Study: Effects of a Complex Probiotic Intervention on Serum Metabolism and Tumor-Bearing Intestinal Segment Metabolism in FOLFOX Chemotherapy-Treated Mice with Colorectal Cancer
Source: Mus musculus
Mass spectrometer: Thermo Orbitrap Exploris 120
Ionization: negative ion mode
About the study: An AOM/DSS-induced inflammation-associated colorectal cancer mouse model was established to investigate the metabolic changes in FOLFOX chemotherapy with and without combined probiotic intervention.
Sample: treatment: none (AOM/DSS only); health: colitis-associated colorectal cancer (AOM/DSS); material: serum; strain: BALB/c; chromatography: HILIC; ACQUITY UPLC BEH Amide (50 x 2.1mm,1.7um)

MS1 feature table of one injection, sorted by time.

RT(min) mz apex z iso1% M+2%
2.63 344.134 7.2e5 1 17 -
2.63 252.062 6.4e5 1 12 -
2.63 307.083 2.8e5 - - -
2.63 288.075 1.9e5 - - -
2.63 113.024 1.7e5 - - -
2.63 310.150 1.5e5 - - -
2.63 365.088 1.2e5 - - -
2.63 87.020 1.1e5 - - -
2.63 291.094 1.1e5 - - -
2.63 313.169 9.8e4 - - -
2.63 383.145 8.9e4 - - -
2.63 215.108 8.8e4 - - -
2.63 333.058 8.0e4 - - -
2.63 306.087 7.5e4 - - -
2.63 237.973 7.3e4 - - -
2.63 299.098 5.4e4 - - -
2.63 232.064 5.0e4 - - -
2.63 173.047 4.8e4 - - -
2.63 370.078 4.2e4 - - -
2.63 360.145 3.9e4 - - -
2.63 379.067 3.8e4 - - -
2.63 157.025 3.5e4 - - -
2.63 231.082 3.5e4 - - -
2.63 382.115 3.3e4 - - -
2.63 288.962 3.3e4 - - -
2.63 209.066 2.8e4 - - -
2.63 213.185 2.7e4 - - -
2.63 190.025 2.5e4 - - -
2.63 161.009 2.5e4 - - -
2.63 103.956 2.3e4 - - -
2.63 267.090 2.3e4 - - -
2.63 183.077 2.3e4 - - -
2.63 199.010 2.0e4 - - -
2.63 177.030 1.9e4 - - -
2.63 100.004 1.7e4 - - -
2.63 126.056 1.6e4 - - -
2.64 189.066 1.5e6 1 11 -
2.64 366.108 1.1e6 - - -
2.64 398.165 6.4e5 - - -
2.64 303.080 2.6e5 - - -
2.64 457.235 2.0e5 1 27 -
2.64 254.079 1.0e5 - - -
2.64 200.092 9.2e4 - - -
2.64 185.012 8.1e4 - - -
2.64 410.146 7.8e4 - - -
2.64 439.192 7.5e4 - - -
2.64 473.238 5.2e4 - - -
2.64 359.119 5.1e4 - - -
2.64 208.028 4.8e4 - - -
2.64 396.118 4.7e4 - - -
2.64 263.057 4.6e4 - - -
2.64 195.050 4.4e4 - - -
2.64 324.092 4.4e4 - - -
2.64 285.093 4.2e4 - - -
2.64 217.061 4.2e4 - - -
2.64 113.035 4.1e4 - - -
2.64 154.062 4.1e4 - - -
2.64 205.028 3.7e4 - - -
2.64 286.964 3.7e4 - - -
2.64 120.038 3.3e4 - - -
2.64 205.052 3.2e4 - - -
2.64 253.056 2.9e4 - - -
2.64 337.093 2.9e4 - - -
2.64 186.076 2.7e4 - - -
2.64 279.252 2.5e4 - - -
2.64 335.078 2.5e4 - - -
2.64 89.028 2.3e4 - - -
2.64 209.045 2.3e4 - - -
2.64 455.219 2.2e4 - - -
2.65 281.098 1.1e6 1 9 -
2.65 176.092 4.0e5 - - -
2.65 193.035 2.8e5 - - -
2.65 406.151 2.1e5 - - -
2.65 283.029 2.0e5 - - -
2.65 322.076 1.8e5 - - -
2.65 397.114 1.7e5 - - -
2.65 219.977 9.9e4 - - -
2.65 267.082 6.2e4 - - -
2.65 481.235 6.1e4 - - -
2.65 199.058 5.2e4 - - -
2.65 282.032 5.1e4 - - -
2.65 321.080 4.8e4 - - -
2.65 342.137 4.5e4 - - -
2.65 207.077 4.3e4 - - -
2.65 435.251 4.2e4 - - -
2.65 159.056 3.7e4 - - -
2.65 190.050 3.5e4 - - -
2.65 431.219 3.3e4 - - -
2.65 381.083 3.2e4 - - -
2.65 325.077 3.0e4 - - -
2.65 437.266 2.9e4 - - -
2.65 158.045 2.7e4 - - -
2.65 163.024 2.6e4 - - -
2.65 236.991 2.3e4 - - -
2.65 235.120 2.3e4 - - -
2.65 172.040 2.2e4 - - -
2.65 143.021 2.1e4 - - -
2.65 159.965 1.8e4 - - -
2.65 355.186 1.7e4 - - -
2.66 128.071 1.5e5 - - -
2.66 251.078 9.2e4 - - -
2.66 245.042 9.1e4 - - -
2.66 143.991 8.9e4 - - -
2.66 635.282 7.2e4 - - -
2.66 336.135 7.0e4 - - -
2.66 305.022 1.7e4 - - -
2.66 279.159 1.6e4 - - -
2.68 434.238 7.1e4 - - -
2.68 203.045 6.6e4 - - -
2.68 146.045 6.4e4 - - -
2.68 229.007 5.0e4 - - -
2.68 303.071 4.2e4 - - -
2.68 332.153 3.1e4 - - -
2.69 272.061 4.2e5 1 7 -
2.69 326.091 8.8e4 - - -
2.69 402.088 5.1e4 - - -
2.69 301.980 2.7e4 - - -
2.69 279.046 2.1e4 - - -
2.69 320.996 1.8e4 - - -
2.70 181.047 3.0e5 - - -
2.70 299.072 2.5e5 - - -
2.70 244.043 1.8e5 - - -
2.70 409.235 8.6e4 - - -
2.70 311.222 5.6e4 - - -
2.70 148.970 4.1e4 - - -
2.70 277.999 1.8e4 - - -
2.70 185.154 1.7e4 - - -
2.70 216.988 1.7e4 - - -
2.71 433.235 2.9e5 - - -
2.71 139.026 2.3e5 - - -
2.71 171.040 4.1e4 - - -
2.71 147.962 2.6e4 - - -
2.72 330.137 3.5e4 - - -
2.72 130.992 1.7e4 - - -
2.74 209.948 7.5e5 1 10 14
2.74 472.029 2.9e5 - - -
2.74 282.983 1.2e5 - - -
2.74 134.894 7.4e4 - - -
2.74 225.926 5.2e4 - - -
2.74 194.905 4.6e4 - - -
2.74 342.995 4.2e4 - - -
2.74 351.986 3.7e4 - - -
2.74 278.220 3.5e4 - - -
2.74 279.929 3.2e4 - - -
2.74 235.953 2.8e4 - - -
2.74 242.220 2.6e4 - - -
2.74 263.037 1.9e4 - - -
2.75 165.005 1.2e6 1 6 -
2.75 387.052 1.1e6 1 11 -
2.75 116.035 8.3e5 - - -
2.75 267.009 7.3e5 - - -
2.75 403.026 5.0e5 1 10 -
2.75 608.047 3.4e5 - - -
2.75 592.073 3.3e5 - - -
2.75 488.003 3.1e5 - - -
2.75 259.012 1.5e5 - - -
2.75 397.114 9.8e4 - - -
2.75 74.024 9.2e4 - - -
2.75 624.020 8.2e4 - - -
2.75 463.038 7.7e4 - - -
2.75 299.967 5.6e4 - - -
2.75 461.126 5.2e4 - - -
2.75 445.132 4.3e4 - - -
2.75 409.034 4.2e4 - - -
2.75 419.116 3.2e4 - - -
2.75 224.004 2.7e4 - - -
2.75 283.284 2.3e4 - - -
2.75 281.268 2.2e4 - - -
2.75 284.061 2.1e4 - - -
2.76 369.120 8.8e5 - - -
2.76 244.066 4.3e5 - - -
2.76 217.047 4.0e5 - - -
2.76 340.020 2.2e5 - - -
2.76 277.073 2.2e5 - - -
2.76 219.046 1.3e5 - - -
2.76 144.066 8.5e4 - - -
2.76 469.055 7.4e4 - - -
2.76 572.125 7.0e4 - - -
2.76 276.077 6.6e4 - - -
2.76 485.028 6.5e4 - - -
2.76 227.128 5.8e4 - - -
2.76 239.990 5.2e4 - - -
2.76 255.250 4.6e4 - - -
2.76 324.043 3.3e4 - - -
2.76 258.046 3.3e4 - - -
2.76 690.048 3.2e4 - - -
2.76 281.927 2.2e4 - - -
2.77 103.035 8.4e5 - - -
2.77 181.071 6.6e5 - - -
2.77 235.081 3.4e5 - - -
2.77 188.082 3.2e5 1 11 -
2.77 328.121 3.0e5 - - -
2.77 229.119 3.0e5 - - -
2.77 264.034 1.9e5 - - -
2.77 296.098 1.6e5 - - -
2.77 142.050 1.5e5 - - -
2.77 422.023 1.2e5 - - -
2.77 115.039 1.1e5 - - -
2.77 122.975 1.0e5 - - -
2.77 112.040 8.8e4 - - -
2.77 339.091 7.7e4 - - -
2.77 504.025 7.0e4 - - -
2.77 335.133 5.9e4 - - -
2.77 425.009 5.3e4 - - -
2.77 519.999 5.2e4 - - -
2.77 437.997 4.8e4 - - -
2.77 349.051 3.5e4 - - -
2.77 157.086 3.2e4 - - -
2.78 95.013 9.1e5 1 10 -
2.78 130.050 4.7e5 - - -
2.78 73.029 3.9e5 - - -
2.78 99.008 2.5e5 - - -
2.78 179.021 2.0e5 - - -
2.78 88.040 1.5e5 - - -
2.78 208.028 1.1e5 - - -
2.78 192.029 6.9e4 - - -
2.78 135.030 6.0e4 - - -
2.78 116.972 4.9e4 - - -
2.78 346.037 4.7e4 - - -
2.78 133.050 4.6e4 - - -
2.78 140.023 4.4e4 - - -
2.78 134.047 4.2e4 - - -
2.78 231.978 3.5e4 - - -
2.79 344.134 1.5e6 1 16 -
2.79 310.150 7.8e5 1 14 -
2.79 278.087 6.3e5 1 16 -
2.79 193.035 5.7e5 - - -
2.79 96.020 5.5e5 - - -
2.79 283.097 5.1e5 - - -
2.79 83.013 4.8e5 - - -
2.79 183.028 4.7e5 - - -
2.79 243.098 2.5e5 - - -
2.79 310.113 2.0e5 - - -
2.79 313.169 1.8e5 - - -
2.79 383.145 1.6e5 - - -
2.79 435.295 1.5e5 - - -
2.79 86.024 1.3e5 - - -
2.79 362.094 1.2e5 - - -
2.79 282.100 1.1e5 - - -
2.79 243.048 1.1e5 - - -
2.79 89.019 1.0e5 - - -
2.79 383.993 1.0e5 - - -
2.79 385.115 1.0e5 - - -
2.79 337.053 9.6e4 - - -
2.79 293.048 9.5e4 - - -
2.79 196.061 9.5e4 - - -
2.79 261.058 9.1e4 - - -
2.79 114.019 9.0e4 - - -
2.79 200.092 8.7e4 - - -
2.79 151.006 8.2e4 - - -
2.79 161.009 6.9e4 - - -
2.79 127.025 6.7e4 - - -
2.79 232.064 6.6e4 - - -
2.79 297.082 6.1e4 - - -
2.79 517.023 5.9e4 - - -
2.79 387.025 5.3e4 - - -
2.79 258.981 5.2e4 - - -
2.79 201.037 4.6e4 - - -
2.79 301.990 4.5e4 - - -
2.80 546.171 1.2e6 - - -
2.80 267.082 6.8e5 - - -
2.80 324.092 6.8e5 - - -
2.80 87.020 5.1e5 - - -
2.80 117.019 3.5e5 - - -
2.80 179.066 3.4e5 - - -
2.80 179.044 3.4e5 - - -
2.80 285.100 3.1e5 - - -
2.80 325.160 3.0e5 - - -
2.80 268.066 3.0e5 - - -
2.80 473.238 2.8e5 - - -
2.80 253.055 2.6e5 - - -
2.80 225.061 2.5e5 - - -
2.80 281.087 2.4e5 - - -
2.80 401.074 2.3e5 - - -
2.80 156.052 2.2e5 - - -
2.80 285.070 2.1e5 - - -
2.80 172.061 2.0e5 - - -
2.80 89.020 1.8e5 - - -
2.80 147.029 1.5e5 - - -
2.80 299.098 1.3e5 - - -
2.80 261.046 1.3e5 - - -
2.80 134.865 1.3e5 - - -
2.80 459.295 1.2e5 - - -
2.80 292.085 1.2e5 - - -
2.80 229.144 1.1e5 - - -
2.80 229.002 1.1e5 - - -
2.80 103.028 1.1e5 - - -
2.80 422.114 1.0e5 - - -
2.80 282.082 1.0e5 - - -
2.80 238.993 1.0e5 - - -
2.80 305.022 9.3e4 - - -
2.80 101.028 9.2e4 - - -
2.80 179.038 8.6e4 - - -
2.80 265.068 8.5e4 - - -
2.80 153.016 8.4e4 - - -
2.80 145.098 8.1e4 - - -
2.80 495.033 8.1e4 - - -
2.80 320.985 7.9e4 - - -
2.80 349.124 7.8e4 - - -
2.80 246.073 7.8e4 - - -
2.80 264.071 7.3e4 - - -
2.80 219.006 7.2e4 - - -
2.80 305.010 6.1e4 - - -
2.80 244.082 6.1e4 - - -
2.80 282.032 5.9e4 - - -
2.80 395.096 5.9e4 - - -
2.80 179.074 5.7e4 - - -
2.80 311.168 5.7e4 - - -
2.80 127.897 5.2e4 - - -
2.80 204.055 5.1e4 - - -
2.80 301.216 4.0e4 - - -
2.81 82.029 4.7e5 - - -
2.81 309.092 4.5e5 - - -
2.81 191.019 2.9e5 - - -
2.81 307.083 2.6e5 - - -
2.81 179.064 2.4e5 - - -
2.81 283.028 2.2e5 - - -
2.81 205.052 2.2e5 - - -
2.81 72.993 1.6e5 - - -
2.81 115.003 1.5e5 - - -
2.81 220.995 1.4e5 - - -
2.81 236.104 1.3e5 - - -
2.81 463.091 1.2e5 - - -
2.81 396.982 1.1e5 - - -
2.81 147.066 1.1e5 - - -
2.81 113.019 9.9e4 - - -
2.81 101.019 9.4e4 - - -
2.81 113.029 8.9e4 - - -
2.81 321.079 8.8e4 - - -
2.81 247.062 7.9e4 - - -
2.81 102.019 7.6e4 - - -
2.81 154.036 7.2e4 - - -
2.81 126.905 7.0e4 - - -
2.81 158.988 6.8e4 - - -
2.81 239.060 6.7e4 - - -
2.81 449.107 6.4e4 - - -
2.81 165.040 6.3e4 - - -
2.81 314.979 6.2e4 - - -
2.81 136.862 5.6e4 - - -
2.81 465.996 5.5e4 - - -
2.81 91.776 5.0e4 - - -
2.81 111.031 4.7e4 - - -
2.81 236.970 3.9e4 - - -
2.83 129.030 4.4e5 - - -
2.83 299.005 3.9e5 - - -
2.83 105.037 3.5e5 - - -
2.83 381.007 2.0e5 - - -
2.83 311.060 2.0e5 - - -
2.83 130.998 1.9e5 - - -
2.83 357.108 1.9e5 - - -
2.83 219.077 1.3e5 - - -
2.83 333.006 1.3e5 - - -
2.83 367.143 1.2e5 - - -
2.83 452.081 1.2e5 - - -
2.83 154.061 9.9e4 - - -
2.83 260.077 9.9e4 - - -
2.83 267.072 9.3e4 - - -
2.83 112.015 8.9e4 - - -
2.83 320.996 8.3e4 - - -
2.83 160.061 7.7e4 - - -
2.83 162.022 7.1e4 - - -
2.83 306.086 6.9e4 - - -
2.83 100.040 6.9e4 - - -
2.83 155.020 6.6e4 - - -
2.83 463.010 6.2e4 - - -
2.83 163.006 5.5e4 - - -
2.84 211.000 1.4e6 - - -
2.84 201.025 9.5e5 1 16 -
2.84 79.957 3.4e5 - - -
2.84 367.135 2.4e5 - - -
2.84 157.025 2.2e5 - - -
2.84 306.032 2.1e5 - - -
2.84 150.039 1.4e5 - - -
2.84 179.107 1.3e5 - - -
2.84 474.241 6.6e4 - - -
2.84 374.991 6.6e4 - - -
2.84 316.060 6.5e4 - - -
2.84 415.305 6.3e4 - - -
2.84 84.951 5.6e4 - - -
2.84 199.010 4.6e4 - - -
2.84 175.952 4.1e4 - - -
2.85 116.928 2.3e5 - - -
2.85 281.066 1.6e5 - - -
2.85 235.973 1.6e5 - - -
2.85 82.954 1.5e5 - - -
2.85 234.975 1.5e5 - - -
2.85 295.227 1.4e5 - - -
2.85 223.097 1.3e5 - - -
2.85 202.071 6.8e4 - - -
2.85 194.038 4.3e4 - - -
2.86 137.035 1.4e6 - - -
2.86 225.087 2.1e5 - - -
2.86 404.104 1.2e5 - - -
2.86 664.014 8.6e4 - - -
2.86 279.222 5.2e4 - - -
2.87 251.017 9.5e5 - - -
2.87 235.081 5.6e5 - - -
2.87 521.032 5.3e5 - - -
2.87 501.046 5.3e5 - - -
2.87 771.059 4.3e5 - - -
